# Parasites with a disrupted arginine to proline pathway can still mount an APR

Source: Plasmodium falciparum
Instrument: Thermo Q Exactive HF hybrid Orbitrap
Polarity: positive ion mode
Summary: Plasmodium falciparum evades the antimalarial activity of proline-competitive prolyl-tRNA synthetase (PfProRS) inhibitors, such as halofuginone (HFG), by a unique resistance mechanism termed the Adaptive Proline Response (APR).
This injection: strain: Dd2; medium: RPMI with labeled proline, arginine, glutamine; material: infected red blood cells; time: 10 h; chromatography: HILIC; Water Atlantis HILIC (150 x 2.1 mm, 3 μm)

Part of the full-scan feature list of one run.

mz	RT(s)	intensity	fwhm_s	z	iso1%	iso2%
201.232	82	7.7e5	2	-	-	-
100.075	82	4.2e6	4	-	-	-
74.096	82	3.1e6	2	-	-	-
197.173	82	6.6e5	4	1	9	-
250.987	83	1.7e6	2	-	-	-
186.221	83	1.2e6	2	-	-	-
194.154	83	4.7e5	4	-	-	-
153.077	83	4.7e5	8	-	-	-
163.133	83	4.4e5	8	-	-	-
74.096	83	2.9e6	2	-	-	-
199.189	83	6.7e5	1	-	-	-
118.065	84	5.5e5	2	-	-	-
216.085	84	7.4e5	2	-	-	-
265.003	84	3.0e6	3	1	4	-
195.088	84	1.4e6	47	-	-	-
186.221	84	1.1e6	2	-	-	-
201.232	84	6.7e5	6	-	-	-
223.988	84	4.0e5	34	-	-	-
74.096	85	2.6e6	2	-	-	-
194.154	85	4.8e5	6	-	-	-
118.065	86	5.9e5	6	-	-	-
100.076	86	3.7e6	2	-	-	-
197.173	86	5.6e5	1	-	-	-
158.027	87	1.3e6	4	-	-	-
141.000	87	4.9e5	2	-	-	-
74.096	87	2.3e6	2	-	-	-
186.221	87	1.1e6	2	-	-	-
100.075	88	4.0e6	3	-	-	-
74.096	88	1.9e6	2	-	-	-
197.173	88	5.5e5	2	-	-	-
102.128	89	3.5e6	1	-	-	-
102.128	89	3.3e6	2	-	-	-
186.221	89	1.1e6	3	-	-	-
194.154	89	4.6e5	3	-	-	-
102.128	89	3.6e6	7	-	-	-
158.027	90	1.2e6	2	-	-	-
100.075	91	3.9e6	1	-	-	-
250.987	91	1.9e6	4	-	-	-
153.077	91	5.1e5	7	-	-	-
163.133	91	3.9e5	1	-	-	-
141.000	91	4.5e5	2	-	-	-
100.075	93	3.8e6	2	-	-	-
158.027	93	1.2e6	6	-	-	-
141.000	93	4.2e5	1	-	-	-
186.221	93	1.0e6	4	-	-	-
118.065	93	5.4e5	3	-	-	-
153.077	93	4.3e5	4	-	-	-
74.096	93	1.5e6	1	-	-	-
141.000	94	4.6e5	1	-	-	-
100.075	94	3.7e6	2	1	6	-
197.173	94	5.9e5	2	1	8	-
194.154	94	4.9e5	6	-	-	-
125.090	94	1.5e6	2	-	-	-
74.096	96	1.1e6	3	-	-	-
196.170	96	4.0e6	3	-	-	-
102.128	96	2.0e6	1	-	-	-
186.222	96	1.0e6	3	-	-	-
102.128	97	1.9e6	13	-	-	-
158.027	98	1.2e6	2	-	-	-
118.065	98	5.8e5	3	-	-	-
196.169	99	3.7e6	1	-	-	-
684.201	100	7.9e5	4	1	54	38
758.219	100	4.6e5	3	1	66	50
100.075	101	2.8e6	2	-	-	-
686.570	101	1.1e6	4	1	42	-
367.335	101	1.0e6	15	-	-	-
684.554	101	6.4e5	5	1	48	20
636.555	101	3.5e6	4	1	44	-
638.571	101	3.3e6	3	1	42	-
634.539	101	2.6e6	4	1	42	-
660.555	101	2.4e6	5	1	46	-
339.288	101	2.4e6	5	1	21	2
658.539	101	1.5e6	5	1	43	-
612.555	101	1.4e6	3	1	38	8
663.452	101	1.2e6	5	1	47	11
662.572	101	1.1e6	3	1	43	-
610.183	101	1.1e6	4	1	43	29
610.539	101	1.1e6	4	1	43	-
640.588	101	8.7e5	3	1	42	9
341.304	101	6.2e5	5	1	16	-
337.273	101	5.4e5	6	1	22	-
688.587	101	5.2e5	4	1	48	16
656.523	101	3.9e5	5	1	43	18
536.165	101	1.0e6	4	1	39	28
632.523	102	8.2e5	5	1	46	-
149.023	103	1.2e6	2	-	-	-
634.648	103	4.8e5	4	-	-	-
637.304	104	4.3e6	5	1	35	8
447.346	104	9.5e5	5	1	32	5
336.325	104	6.0e5	5	1	23	-
391.283	104	4.0e6	4	1	23	3
409.182	104	7.5e5	5	1	24	20
371.315	104	4.1e5	4	-	-	-
74.096	105	6.8e5	7	-	-	-
682.361	105	5.5e5	4	1	40	-
249.184	105	4.4e5	5	-	-	-
383.330	106	3.2e6	5	1	29	4
149.023	106	2.3e6	3	-	-	-
403.304	106	3.9e5	5	1	23	-
363.252	106	6.8e5	5	1	24	-
158.027	106	1.3e6	21	-	-	-
196.169	107	3.6e6	1	-	-	-
149.023	107	2.5e6	4	1	8	-
172.115	107	2.2e6	6	1	9	5
171.138	107	1.2e6	5	1	11	-
528.425	107	8.6e5	7	1	32	-
526.410	107	4.8e5	6	1	31	-
530.441	107	3.9e5	6	-	-	-
502.410	107	6.7e5	6	1	30	-
313.143	108	4.9e5	4	1	22	-
279.158	108	7.4e5	5	1	17	-
251.046	108	6.1e5	4	1	13	-
196.170	108	3.5e6	2	-	-	-
425.304	108	7.1e5	4	1	27	-
343.153	108	4.4e5	3	-	-	-
163.075	108	1.3e6	3	1	9	-
116.053	109	6.7e5	5	-	-	-
713.654	109	5.0e5	3	1	53	15
170.096	109	3.9e5	4	-	-	-
512.300	109	2.0e6	3	1	29	6
546.285	109	1.2e6	3	1	33	6
325.236	109	1.1e6	3	1	20	-
307.226	109	7.5e5	4	1	22	-
683.607	109	6.8e5	4	-	-	-
255.231	109	5.9e5	4	1	14	-
269.247	109	5.5e5	4	-	-	-
478.315	109	5.3e5	4	1	29	-
76.179	109	5.0e5	3	-	-	-
241.216	109	4.4e5	4	1	20	-
157.122	109	4.2e5	3	-	-	-
321.166	109	4.2e5	3	1	16	-
295.226	109	4.1e5	9	-	-	-
313.237	110	4.3e5	6	1	22	-
447.382	110	1.9e6	4	1	32	5
657.592	111	2.8e6	4	1	43	11
339.288	111	2.6e6	2	1	24	-
250.987	111	2.0e6	2	-	-	-
313.273	111	1.4e6	3	1	20	-
636.555	111	1.2e6	3	-	-	-
707.604	111	8.1e5	3	1	52	12
639.574	111	7.8e5	3	-	-	-
270.278	111	7.2e5	5	1	23	-
613.558	111	6.8e5	3	1	20	-
730.680	111	5.6e5	4	1	54	9
385.345	111	5.0e5	4	1	28	-
438.226	111	4.7e5	4	-	-	-
341.304	111	5.4e5	3	1	23	-
250.987	112	3.0e6	2	-	-	-
638.571	112	2.0e6	3	-	-	-
223.988	112	1.9e6	4	-	-	-
612.555	112	1.6e6	3	-	-	-
421.316	112	9.4e5	3	1	26	-
265.003	112	9.2e5	3	-	-	-
610.539	112	8.2e5	3	1	40	-
640.587	112	6.6e5	3	-	-	-
637.558	112	5.0e5	4	-	-	-
376.258	112	9.7e5	4	1	22	-
393.285	113	2.6e6	5	1	24	3
277.127	113	2.1e6	5	-	-	-
203.091	113	7.7e5	5	-	-	-
729.649	113	5.7e5	3	1	53	-
219.195	113	4.0e5	5	1	17	-
699.602	113	6.6e5	6	1	43	-
157.049	113	6.1e5	5	-	-	-
449.148	113	4.7e5	3	1	19	-
119.086	114	7.1e5	2	-	-	-
676.659	114	4.0e5	4	1	49	-
723.599	114	8.7e5	4	1	54	-
77.956	115	1.3e6	3	-	-	-
211.109	115	6.4e5	4	-	-	-
98.984	116	9.2e5	4	-	-	-
630.617	116	4.0e6	4	1	44	7
267.171	116	3.9e6	3	1	14	-
628.601	116	1.7e6	3	1	46	-
650.643	116	1.0e6	4	1	56	13
156.138	116	9.7e5	3	1	12	-
174.149	116	8.5e5	3	1	10	-
746.675	116	6.3e5	4	1	49	14
78.067	116	6.1e5	4	-	-	-
604.602	116	4.7e5	3	1	42	-
634.612	116	4.2e5	3	1	48	-
620.596	116	1.7e6	3	1	49	-
622.612	116	1.3e6	3	1	45	8
77.956	116	1.2e6	3	-	-	-
77.957	116	7.2e5	2	-	-	-
602.586	116	7.2e5	3	1	41	-
210.112	116	4.8e5	3	-	-	-
178.086	116	5.5e5	4	1	12	-
119.086	117	6.9e5	3	-	-	-
401.340	117	9.3e5	3	1	27	-
641.259	117	5.7e5	3	1	36	-
594.581	117	5.2e5	3	1	46	-
196.169	117	3.4e6	4	-	-	-
119.085	117	2.6e6	1	-	-	-
566.550	117	1.3e6	3	1	46	-
548.540	117	5.9e5	3	1	37	-
564.534	117	3.8e5	3	-	-	-
135.080	118	1.4e6	1	-	-	-
269.128	118	1.3e6	8	-	-	-
568.565	118	1.2e6	3	1	41	8
120.089	118	8.4e5	1	-	-	-
476.191	118	4.5e5	3	1	36	-
493.217	119	9.6e5	2	1	20	-
375.154	119	4.8e5	3	1	23	-
520.508	119	2.4e6	3	1	37	8
107.085	119	1.3e6	1	-	-	-
540.535	119	8.5e5	3	1	38	-
536.503	119	5.8e5	2	1	33	-
196.169	119	3.9e6	1	-	-	-
186.221	119	1.2e6	7	-	-	-
510.487	119	4.4e5	2	1	36	-
295.117	120	2.5e6	4	1	17	-
91.054	120	1.8e6	4	1	8	-
103.802	120	1.6e6	3	-	-	-
108.058	120	9.3e5	4	-	-	-
108.059	120	8.1e5	4	-	-	-
163.075	120	5.4e5	3	-	-	-
416.197	120	4.5e5	2	-	-	-
397.200	120	2.9e6	4	1	25	5
107.085	120	1.8e6	1	1	9	-
637.622	120	1.0e6	3	1	42	17
488.300	120	7.1e5	4	1	33	-
239.127	120	4.8e5	4	-	-	-
104.052	120	4.4e5	4	-	-	-
105.070	120	4.1e5	3	-	-	-
104.053	120	3.9e5	4	-	-	-
103.801	120	1.7e6	3	-	-	-
339.344	120	1.5e6	3	1	14	-
133.065	120	1.1e6	5	1	10	-
102.128	120	1.0e6	1	1	12	-
136.021	121	4.1e5	3	-	-	-
387.192	121	1.8e6	3	1	20	-
74.096	121	6.4e5	2	-	-	-
102.128	122	1.2e6	6	-	-	-
226.180	122	8.3e5	4	1	19	-
420.346	122	4.4e5	3	-	-	-
247.226	122	6.9e5	3	1	14	-
192.138	123	2.0e6	3	1	14	-
120.089	123	7.2e5	3	-	-	-
196.169	124	4.4e6	5	-	-	-
310.060	124	2.1e6	4	1	6	-
284.294	124	1.6e6	3	1	17	-
266.000	124	5.2e5	3	-	-	-
415.197	124	4.9e5	2	1	26	39
237.992	124	1.2e6	4	-	-	-
501.988	124	7.5e5	3	-	-	-
223.976	124	7.4e5	4	-	-	-
197.173	124	5.9e5	46	-	-	-
256.117	125	1.2e6	3	1	17	-
228.232	125	9.4e5	2	1	15	-
354.336	125	9.2e5	3	1	24	-
224.091	125	7.7e5	3	-	-	-
474.248	125	6.8e5	2	1	25	-
451.172	125	4.5e5	2	1	32	-
100.075	125	4.3e6	29	1	6	-
249.206	125	8.7e5	2	1	13	-
280.263	125	6.2e5	3	1	20	-
422.149	125	4.5e5	2	-	-	-
369.078	125	3.9e5	2	-	-	-
445.185	125	3.2e6	3	1	28	4
462.211	125	3.0e6	3	1	30	5
352.320	125	1.8e6	2	1	24	-
717.612	125	1.5e6	3	1	43	10
336.310	125	1.1e6	2	1	21	-
277.200	125	1.0e6	2	1	15	-
171.138	125	9.3e5	2	1	13	-
294.227	125	9.1e5	2	1	17	-
319.283	125	7.3e5	2	1	21	-
256.263	125	6.6e5	3	1	18	-
194.154	125	4.8e5	51	-	-	-
307.247	125	4.7e5	2	-	-	-
350.326	125	4.2e5	3	1	21	-
291.252	126	1.5e6	2	1	15	-
308.279	126	1.3e6	2	1	17	-
169.086	126	5.6e5	5	-	-	-
221.138	126	4.8e5	2	-	-	-
75.737	126	4.7e5	2	-	-	-
315.133	126	2.8e6	4	1	19	-
172.169	126	1.4e6	2	1	10	-
123.081	126	1.4e6	5	-	-	-
195.088	126	1.2e6	8	1	11	-
336.325	126	8.9e5	2	1	28	-
101.060	126	8.3e5	2	-	-	-
293.195	126	7.6e5	2	-	-	-
115.075	126	6.2e5	4	-	-	-
380.336	126	6.1e5	2	-	-	-
211.133	126	6.0e5	7	-	-	-
235.154	126	6.0e5	2	-	-	-
279.180	126	5.9e5	2	-	-	-
167.107	126	5.8e5	7	-	-	-
200.201	126	5.5e5	2	-	-	-
141.091	126	5.3e5	4	-	-	-
235.190	126	5.1e5	2	-	-	-
109.101	126	4.8e5	5	-	-	-
329.149	126	4.7e5	2	1	24	-
394.352	126	4.6e5	2	1	31	-
424.217	126	4.6e5	2	-	-	-
121.101	126	4.5e5	4	-	-	-
153.077	126	4.5e5	7	-	-	-
438.378	126	4.4e5	2	-	-	-
306.242	126	4.0e5	2	-	-	-
251.164	126	4.0e5	3	-	-	-
277.237	126	3.9e5	2	-	-	-
448.232	127	3.7e6	2	1	28	-
431.206	127	3.2e6	2	1	29	-
183.078	127	2.7e6	2	1	7	-
279.093	127	2.3e6	2	1	18	-
297.133	127	1.7e6	5	1	17	-
468.243	127	7.2e5	2	1	26	-
282.279	127	7.0e5	3	1	26	-
133.065	127	5.9e5	4	-	-	-
298.273	127	5.9e5	2	-	-	-
324.289	127	5.8e5	2	1	25	-
377.170	127	5.0e5	2	-	-	-
424.363	127	4.9e5	2	-	-	-
368.263	127	4.9e5	2	-	-	-
375.154	127	4.5e5	3	-	-	-
348.289	127	4.4e5	2	-	-	-
345.144	127	4.4e5	3	1	25	-
326.305	127	3.7e6	2	1	21	-
255.112	127	2.4e6	3	-	-	-
214.180	127	1.1e6	2	1	17	-
97.065	127	7.1e5	8	-	-	-
155.106	127	5.0e5	5	-	-	-
347.159	127	4.5e5	2	-	-	-
95.085	127	4.3e5	5	-	-	-
163.133	127	3.6e6	3	1	10	4
226.180	127	2.4e6	2	1	15	-
301.118	127	2.3e6	2	1	16	-
244.190	127	2.1e6	2	1	15	-
181.026	127	1.6e6	2	-	-	-
333.144	127	1.3e6	2	1	18	-
601.519	127	1.3e6	3	1	44	-
313.273	127	1.0e6	3	1	19	-
361.139	127	8.0e5	3	1	25	-
172.133	127	7.9e5	4	-	-	-
107.070	127	7.0e5	3	-	-	-
183.101	127	5.7e5	9	-	-	-
230.102	127	5.2e5	2	-	-	-
212.164	127	4.6e5	2	-	-	-
153.091	127	4.3e5	6	-	-	-
212.092	127	4.0e5	4	-	-	-
603.534	127	1.9e6	3	1	45	7
171.149	127	1.4e6	10	1	10	-
149.931	127	1.4e6	3	-	-	-
577.518	127	1.1e6	2	1	43	-
575.503	127	7.3e5	3	1	39	-
377.044	127	6.3e5	2	-	-	-
599.503	127	6.1e5	2	1	48	-
217.107	127	5.8e5	3	-	-	-
207.159	128	9.2e5	10	1	13	-
147.931	128	1.6e6	2	-	-	-
190.957	128	1.2e6	3	-	-	-
638.571	128	4.1e5	3	1	30	-
188.958	128	1.6e6	2	-	-	-
339.288	128	7.7e5	4	1	23	-
385.346	128	4.4e5	4	-	-	-
84.081	129	4.1e5	3	-	-	-
216.085	129	1.2e6	25	-	-	-
118.065	129	9.8e5	26	-	-	-
141.000	129	8.2e5	14	-	-	-
158.027	130	2.0e6	6	1	8	5
250.987	130	2.1e6	4	-	-	-
728.168	130	6.6e5	5	1	45	29
265.003	131	2.3e6	3	-	-	-
187.225	131	8.7e5	2	-	-	-
499.056	131	4.7e5	9	-	-	-
177.043	132	5.0e5	10	-	-	-
179.040	132	4.5e5	9	-	-	-
250.987	132	2.5e6	2	-	-	-
119.086	132	4.6e5	2	-	-	-
338.049	132	1.3e6	10	-	-	-
340.046	133	1.0e6	9	-	-	-
713.065	133	8.2e5	11	-	-	-
446.053	133	7.9e5	9	-	-	-
444.056	133	7.5e5	9	-	-	-
336.052	133	6.8e5	9	-	-	-
715.063	133	6.3e5	9	1	7	-
711.068	133	6.2e5	9	-	-	-
448.050	133	5.1e5	9	-	-	-
342.043	133	5.0e5	9	-	-	-
285.046	133	4.5e5	10	-	-	-
100.076	133	3.3e6	1	-	-	-
187.225	133	8.9e5	4	-	-	-
196.170	135	3.7e6	6	-	-	-
100.076	135	3.6e6	3	-	-	-
265.003	135	1.8e6	3	-	-	-
250.987	135	2.9e6	3	-	-	-
119.086	135	4.0e5	3	-	-	-
158.027	136	1.5e6	2	-	-	-
187.225	136	5.8e5	8	-	-	-
100.076	137	3.5e6	3	-	-	-
265.003	137	1.7e6	2	-	-	-
119.086	137	4.1e5	3	-	-	-
250.987	138	3.1e6	3	-	-	-
196.170	138	3.7e6	2	-	-	-
100.076	139	3.7e6	3	-	-	-
265.003	139	1.8e6	3	-	-	-
196.170	139	3.7e6	3	-	-	-
250.987	139	3.2e6	2	-	-	-
